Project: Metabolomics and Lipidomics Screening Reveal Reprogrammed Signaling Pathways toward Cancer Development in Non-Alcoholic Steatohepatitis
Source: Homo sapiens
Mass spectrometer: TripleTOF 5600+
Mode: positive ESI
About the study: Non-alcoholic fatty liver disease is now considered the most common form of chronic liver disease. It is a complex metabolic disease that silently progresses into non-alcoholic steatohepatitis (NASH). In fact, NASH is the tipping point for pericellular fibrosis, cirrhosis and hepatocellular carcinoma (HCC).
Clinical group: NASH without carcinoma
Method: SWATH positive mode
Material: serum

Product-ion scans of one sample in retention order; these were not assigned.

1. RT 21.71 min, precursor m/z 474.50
(223.1674 43);
(389.3396 56);
(401.3379 39);
(403.3553 53);
(405.3677 48);
(413.3402 53);
(415.3555 37);
(417.3450 36);
(419.3489 43);
(429.3368 35);
(431.3503 84);
(433.3609 39);
(437.3429 31);
(441.3653 31);
(445.3395 31);
(447.3463 43);
(449.3596 93);
(450.3637 41);
(455.3553 37);
(457.3654 35);
(459.3057 30);
(461.3205 35);
(462.3518 32);
(463.3374 100);
(464.3387 35);
(465.3570 56);
(467.3709 68);
(468.3743 32)

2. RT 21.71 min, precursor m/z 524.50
(279.2322 28);
(281.0532 30);
(281.2480 49);
(317.2661 28);
(467.3827 28);
(473.3642 27);
(475.3868 45);
(477.3919 23);
(483.3837 29);
(485.3955 39);
(493.3862 31);
(501.3939 81);
(502.3972 34);
(503.4089 100);
(504.4123 43);
(505.3298 76);
(505.4217 27);
(506.3328 29);
(507.3526 66);
(508.3662 25);
(509.3786 31);
(513.3561 39);
(515.3713 41);
(517.3883 49);
(519.4047 63);
(520.4062 29);
(521.4182 67);
(522.4213 26)

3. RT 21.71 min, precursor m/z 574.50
(279.2291 17);
(295.2240 12);
(501.3916 12);
(519.4045 26);
(520.4037 12);
(521.4196 22);
(535.4025 12);
(537.4131 20);
(539.4307 16);
(550.6271 23);
(551.3688 62);
(551.6347 10);
(552.3887 48);
(553.3860 56);
(554.3937 24);
(555.3566 28);
(556.3632 12);
(557.3649 52);
(558.3689 24);
(559.3875 100);
(560.3955 33);
(561.4074 84);
(562.4126 27);
(563.4218 30);
(564.4050 16);
(565.4381 19);
(569.4156 16);
(571.3344 19)

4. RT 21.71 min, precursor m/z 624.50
(279.2316 40);
(355.0664 63);
(591.4586 57);
(601.3823 88);
(603.4088 89);
(603.5048 38);
(604.4059 40);
(605.4293 96);
(606.4213 44);
(607.4468 75);
(608.4418 45);
(609.4614 92);
(610.1852 100);
(611.1824 67);
(611.3433 73);
(612.1774 47);
(613.3260 71);
(613.4323 43);
(615.3411 67);
(615.4507 79);
(616.4520 41);
(617.3612 55);
(617.4502 73);
(618.4482 50);
(619.4673 80);
(620.4377 74);
(621.4064 83);
(622.4207 49)

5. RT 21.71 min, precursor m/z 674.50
(184.0725 28);
(545.3112 16);
(637.3032 13);
(650.4465 49);
(651.4540 100);
(652.4600 45);
(653.2986 13);
(653.4242 39);
(654.4622 22);
(655.4045 26);
(657.3583 16);
(657.4365 35);
(658.4153 17);
(658.5060 11);
(659.4215 33);
(660.4123 18);
(661.3997 38);
(661.5233 21);
(662.4107 26);
(663.4324 69);
(664.4416 43);
(665.4384 43);
(666.4445 19);
(667.3863 14);
(667.4587 16);
(669.3862 25);
(671.4204 31);
(672.4291 16)

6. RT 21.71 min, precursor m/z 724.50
(184.0748 100);
(185.0787 9);
(653.3032 6);
(700.5433 7);
(701.4301 17);
(702.4117 10);
(702.5351 11);
(703.4565 12);
(704.4612 8);
(705.4807 9);
(706.5267 13);
(707.3592 9);
(707.5218 11);
(708.5251 9);
(709.4295 16);
(711.4075 6);
(711.4709 6);
(712.4690 9);
(713.4384 11);
(714.4739 7);
(715.4439 8);
(716.4681 6);
(718.5687 10);
(719.4910 7);
(719.5792 15);
(720.5699 11);
(721.5455 12);
(722.5167 7)

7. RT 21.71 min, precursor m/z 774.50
(162.9563 3);
(184.0722 33);
(185.0762 7);
(186.0773 1);
(597.4828 2);
(721.4701 3);
(722.4890 1);
(737.4547 10);
(738.4534 5);
(739.4594 4);
(754.5313 2);
(756.5597 5);
(757.5774 4);
(758.5689 100);
(759.5721 66);
(760.5818 45);
(761.5872 19);
(762.5909 5);
(763.5801 1);
(764.5472 1);
(766.5714 6);
(767.4858 1);
(767.5714 3);
(768.5880 5);
(769.5783 3);
(770.5129 5);
(771.5201 2);
(772.5792 6)

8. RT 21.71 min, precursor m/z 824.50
(184.0723 58);
(185.0744 6);
(761.4458 15);
(762.4490 10);
(763.4661 6);
(787.4658 5);
(800.5319 15);
(801.5333 7);
(802.5461 8);
(803.5126 6);
(804.5406 24);
(805.5508 26);
(806.5692 92);
(807.5723 56);
(808.5825 100);
(809.5831 50);
(810.6011 83);
(811.6108 49);
(812.6002 24);
(813.6108 11);
(814.5606 15);
(815.5559 9);
(816.5725 9);
(817.6057 5);
(818.5929 6);
(820.5258 79);
(821.5357 36);
(822.5371 53)

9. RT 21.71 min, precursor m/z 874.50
(603.5351 41);
(605.5322 31);
(780.5355 36);
(796.5198 84);
(797.5218 44);
(850.5366 65);
(851.5636 58);
(852.5174 43);
(854.4685 38);
(854.5079 29);
(855.5281 45);
(856.5051 46);
(856.5693 32);
(857.5602 22);
(858.5860 32);
(859.5687 31);
(861.5649 27);
(863.5507 27);
(863.6410 27);
(865.5654 32);
(866.5723 75);
(867.5890 46);
(869.5518 31);
(870.4625 41);
(870.5422 27);
(871.4641 31);
(871.5749 40);
(872.5509 100)

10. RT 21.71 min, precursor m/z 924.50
(463.3451 53);
(479.3158 36);
(480.3179 25);
(489.3580 24);
(497.2680 21);
(503.3099 24);
(505.3227 38);
(627.5434 23);
(796.5236 64);
(901.5137 43);
(902.5093 31);
(902.5620 30);
(903.5028 24);
(904.5692 27);
(905.5328 24);
(906.5879 24);
(909.5524 19);
(910.6186 100);
(911.6171 56);
(912.6038 25);
(913.5603 22);
(914.6481 49);
(915.6180 32);
(918.4731 22);
(920.5455 19);
(920.6879 24);
(922.6562 20);
(924.5056 31)

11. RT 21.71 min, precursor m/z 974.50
(489.3608 51);
(501.2951 31);
(503.3236 45);
(505.3370 45);
(507.3549 38);
(513.3737 40);
(515.3723 30);
(527.3163 46);
(529.3276 69);
(531.3491 37);
(535.3966 40);
(543.2739 33);
(545.2971 40);
(559.3917 32);
(796.5278 33);
(951.4655 28);
(954.6302 85);
(955.6445 51);
(956.6478 38);
(957.5831 37);
(958.6871 100);
(959.6541 72);
(964.6598 36);
(967.6591 30);
(968.3911 28);
(969.6261 34);
(970.6316 28);
(972.6555 61)

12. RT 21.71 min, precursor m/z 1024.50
(529.3412 40);
(551.3206 65);
(559.3929 53);
(561.4244 46);
(567.2899 58);
(569.3052 40);
(573.3176 37);
(573.3673 37);
(575.3748 53);
(583.2766 43);
(599.3630 37);
(796.5207 42);
(1001.6840 45);
(1002.6901 71);
(1003.7073 47);
(1005.6017 45);
(1009.5568 58);
(1011.6137 50);
(1012.8841 45);
(1015.5201 41);
(1015.6572 36);
(1017.5168 36);
(1017.6201 36);
(1019.5785 80);
(1019.6378 39);
(1020.5879 46);
(1021.5889 59);
(1022.7567 100)

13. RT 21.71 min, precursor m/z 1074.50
(573.3528 23);
(577.4009 26);
(589.3342 30);
(597.3430 28);
(599.3773 28);
(613.3385 29);
(615.3388 27);
(635.2919 21);
(796.5333 51);
(1053.6349 43);
(1056.6935 44);
(1057.7581 24);
(1059.7317 24);
(1061.6849 32);
(1062.6360 26);
(1063.6227 100);
(1064.5808 26);
(1064.6484 43);
(1065.5734 35);
(1065.6721 23);
(1065.7397 27);
(1066.6125 21);
(1067.6516 32);
(1068.6681 31);
(1069.6693 34);
(1070.5867 24);
(1072.5770 33);
(1072.7358 22)

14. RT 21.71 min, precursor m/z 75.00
(51.0228 2);
(53.0010 18);
(53.0379 7);
(54.0039 1);
(55.0541 2);
(58.8682 2);
(59.0479 100);
(60.0444 13);
(60.0800 1);
(61.0272 8);
(65.0380 4);
(67.0538 3);
(68.0471 1);
(69.0446 6);
(70.0634 8);
(72.0429 2);
(72.0763 2);
(73.0471 2);
(73.0638 2)

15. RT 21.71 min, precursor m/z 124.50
(55.0549 23);
(58.0655 27);
(59.0497 100);
(61.0285 9);
(65.0391 41);
(72.0797 20);
(73.0656 33);
(77.0381 16);
(78.0383 15);
(79.0554 20);
(80.0508 10);
(81.0700 11);
(91.0543 24);
(92.0505 9);
(93.0592 19);
(94.0463 11);
(106.0662 15);
(107.0723 14);
(108.0819 30);
(109.0126 10);
(109.0830 9);
(110.0596 14);
(114.0918 16);
(117.0568 10);
(118.0867 40);
(119.0872 11);
(121.0298 20);
(122.0972 30)

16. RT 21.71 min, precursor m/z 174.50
(55.0551 22);
(57.0707 16);
(59.0493 9);
(69.0713 11);
(73.0656 14);
(77.0391 9);
(79.0541 11);
(81.0706 9);
(91.0547 12);
(97.1006 10);
(102.0927 15);
(105.0720 9);
(106.0663 9);
(107.0833 13);
(120.0770 9);
(121.0264 9);
(128.0612 9);
(135.1079 21);
(149.0234 31);
(157.0863 15);
(158.0982 16);
(158.1531 100);
(159.1581 12);
(161.1025 9);
(163.0395 10);
(163.1458 15);
(164.1447 11);
(170.0961 12)

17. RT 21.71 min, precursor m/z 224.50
(55.0547 21);
(67.0543 24);
(69.0703 19);
(81.0696 30);
(91.0550 22);
(93.0704 35);
(95.0855 29);
(105.0698 19);
(107.0863 33);
(119.0876 23);
(121.1009 28);
(133.1016 21);
(135.1193 18);
(147.1186 19);
(149.0239 96);
(149.0967 18);
(159.0681 24);
(161.1321 18);
(163.1501 32);
(177.0562 21);
(189.1638 41);
(203.1458 22);
(205.1597 100);
(206.1592 23);
(207.1758 27);
(217.1081 22);
(219.1779 29);
(220.1807 35)

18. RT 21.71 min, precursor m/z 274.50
(57.0687 5);
(67.0533 4);
(69.0697 3);
(71.0841 2);
(81.0684 5);
(83.0842 2);
(93.0683 3);
(95.0844 5);
(107.0818 3);
(109.0985 3);
(121.0275 4);
(121.1002 2);
(123.1147 2);
(133.0966 2);
(135.1157 5);
(149.0222 100);
(150.0248 15);
(159.1166 2);
(161.1307 2);
(201.0464 2);
(205.0847 7);
(245.2229 3);
(251.2014 2);
(256.2966 7);
(259.2018 2);
(261.2201 2);
(263.2349 3);
(270.2783 6)

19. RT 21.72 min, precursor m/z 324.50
(69.0710 11);
(81.0697 9);
(95.0853 12);
(98.9857 10);
(107.0770 9);
(109.1017 10);
(119.0862 9);
(133.0962 11);
(135.1165 9);
(147.0822 14);
(151.0981 23);
(197.9259 9);
(249.1846 13);
(257.2278 15);
(279.2328 19);
(281.2112 10);
(281.2445 12);
(289.2773 16);
(291.2372 16);
(303.2394 11);
(304.3051 18);
(305.2504 13);
(307.2422 12);
(311.2607 21);
(312.3657 100);
(313.2729 35);
(313.3673 20);
(318.2802 9)

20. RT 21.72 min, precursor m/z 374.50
(129.0544 18);
(133.0929 28);
(149.0236 100);
(151.0972 19);
(171.1288 16);
(181.0524 19);
(195.1227 31);
(317.2820 15);
(333.2943 35);
(334.3106 22);
(338.3358 38);
(341.0961 16);
(345.2792 22);
(354.3372 42);
(355.1103 18);
(355.2796 17);
(355.3271 23);
(357.2780 23);
(358.2307 15);
(359.3022 16);
(360.3683 18);
(361.3075 37);
(363.3040 40);
(365.1759 23);
(365.2955 21);
(368.3197 20);
(371.2585 22);
(371.3159 24)

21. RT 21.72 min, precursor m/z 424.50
(133.0956 29);
(135.1149 19);
(199.1686 35);
(239.1509 22);
(361.3115 28);
(375.3175 25);
(385.3113 56);
(387.3267 83);
(388.3287 23);
(389.3395 58);
(391.3304 26);
(399.3223 20);
(401.3368 75);
(402.3442 24);
(403.3474 100);
(404.3482 38);
(405.3436 99);
(407.3256 41);
(409.3081 20);
(411.3271 22);
(413.3376 69);
(414.3447 19);
(415.3053 31);
(415.3521 44);
(417.3346 50);
(419.3318 53);
(421.3409 92);
(422.3395 25)

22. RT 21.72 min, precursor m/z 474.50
(223.1673 44);
(279.2283 34);
(389.3411 73);
(395.3469 37);
(401.3382 42);
(403.3564 58);
(405.3708 41);
(413.3398 56);
(415.3533 38);
(417.3448 38);
(419.3487 40);
(429.3351 41);
(431.3516 93);
(432.3574 34);
(433.3650 41);
(437.3426 36);
(441.3658 33);
(447.3463 44);
(449.3615 100);
(450.3633 47);
(455.3557 36);
(457.3586 34);
(461.3313 35);
(462.3578 31);
(463.3405 99);
(464.3447 38);
(465.3553 61);
(467.3728 74)

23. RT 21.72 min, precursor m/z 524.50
(263.2341 25);
(279.2295 30);
(281.2461 66);
(299.2571 27);
(317.2655 27);
(467.3822 35);
(473.3588 33);
(475.3840 53);
(476.3845 25);
(485.3926 40);
(491.3714 27);
(493.3846 36);
(501.3898 79);
(502.3978 31);
(503.4048 100);
(504.4090 40);
(505.3255 72);
(505.4161 36);
(506.3294 28);
(507.3460 58);
(511.3835 25);
(513.3524 41);
(515.3690 35);
(517.3848 45);
(519.4006 67);
(520.4009 36);
(521.4135 75);
(522.4219 29)

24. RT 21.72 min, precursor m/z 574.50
(279.2311 15);
(295.2254 14);
(503.4019 13);
(517.3879 14);
(519.4049 27);
(521.4191 22);
(535.3953 14);
(537.4149 19);
(539.4290 19);
(550.6274 24);
(551.3703 78);
(552.3855 50);
(553.3882 59);
(554.3893 26);
(555.3610 28);
(557.3633 63);
(558.3676 23);
(559.3846 100);
(560.3950 36);
(561.4091 74);
(562.4161 32);
(563.4233 32);
(564.4282 14);
(565.4382 17);
(567.2773 12);
(569.3082 12);
(569.4303 14);
(571.3336 17)

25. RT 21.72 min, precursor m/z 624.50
(277.2159 34);
(279.2316 42);
(281.2466 34);
(355.0700 60);
(575.4628 35);
(589.4448 41);
(591.4564 51);
(593.4689 33);
(601.3826 67);
(603.4139 53);
(604.4114 33);
(605.4305 100);
(607.4442 83);
(609.4586 71);
(610.1833 94);
(611.1846 59);
(612.1815 34);
(613.3210 54);
(613.4390 42);
(615.3532 51);
(615.4489 74);
(617.3850 57);
(617.4510 60);
(618.4464 53);
(619.4662 68);
(620.4434 59);
(621.4135 67);
(622.4063 42)

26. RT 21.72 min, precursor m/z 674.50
(184.0731 29);
(323.1896 11);
(545.3120 19);
(637.3202 12);
(650.4435 51);
(651.4615 100);
(652.4658 35);
(653.3127 10);
(653.4435 43);
(655.3426 11);
(655.4190 20);
(656.5269 10);
(657.4253 39);
(659.4042 41);
(660.4194 24);
(661.4131 50);
(661.5300 18);
(662.4146 19);
(663.4306 73);
(664.4492 49);
(665.4395 49);
(666.4409 16);
(667.4060 23);
(669.3915 23);
(670.4014 17);
(670.5227 10);
(671.4163 27);
(672.4371 10)

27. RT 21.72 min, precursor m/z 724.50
(184.0738 100);
(185.0770 9);
(701.3953 9);
(701.4823 12);
(702.5371 6);
(703.4111 10);
(703.5674 13);
(705.4255 14);
(705.5134 7);
(706.4599 7);
(706.5402 18);
(707.4752 13);
(707.5463 8);
(708.4163 6);
(709.4913 13);
(711.4266 13);
(713.4650 12);
(714.4660 6);
(715.4194 7);
(716.5011 12);
(717.4556 6);
(717.5204 10);
(719.4714 7);
(719.5660 22);
(720.5592 16);
(721.5394 8);
(722.4627 6);
(722.5319 7)

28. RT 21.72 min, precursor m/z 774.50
(162.9541 1);
(184.0715 34);
(185.0753 8);
(186.0766 1);
(597.4816 1);
(721.4708 2);
(737.4507 8);
(738.4503 4);
(739.4569 3);
(754.5341 1);
(756.5515 4);
(757.5713 4);
(758.2213 1);
(758.5649 100);
(759.5690 68);
(760.5761 48);
(761.5822 19);
(762.5875 7);
(763.5757 2);
(764.5380 2);
(766.5692 6);
(767.5745 3);
(768.5798 5);
(769.5787 4);
(770.5275 6);
(771.5020 2);
(771.5568 1);
(772.5671 7)

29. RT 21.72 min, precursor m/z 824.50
(184.0723 61);
(185.0739 6);
(761.4493 16);
(762.4615 7);
(763.4597 11);
(785.4489 5);
(800.5428 12);
(801.5394 7);
(804.5425 32);
(805.5446 21);
(806.5676 99);
(807.5712 56);
(808.5820 100);
(809.5878 50);
(810.5998 86);
(811.5087 6);
(811.6006 49);
(812.6104 23);
(813.6023 8);
(814.5510 15);
(815.5554 12);
(816.5597 9);
(817.5582 6);
(818.5877 8);
(819.5803 7);
(820.5242 92);
(821.5263 50);
(822.5425 62)

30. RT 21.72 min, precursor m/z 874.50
(603.5363 57);
(796.5182 100);
(797.5258 28);
(798.5447 35);
(850.5564 53);
(851.5669 60);
(853.5074 43);
(854.5062 96);
(855.5127 81);
(856.5485 34);
(857.5568 28);
(858.5929 46);
(859.5622 38);
(860.5709 31);
(861.6167 27);
(862.6428 43);
(863.5415 38);
(864.6167 34);
(866.5782 73);
(867.5790 45);
(868.5641 40);
(869.5532 53);
(870.4529 39);
(870.5414 39);
(871.4602 29);
(871.5353 35);
(871.5955 25);
(872.5537 65)
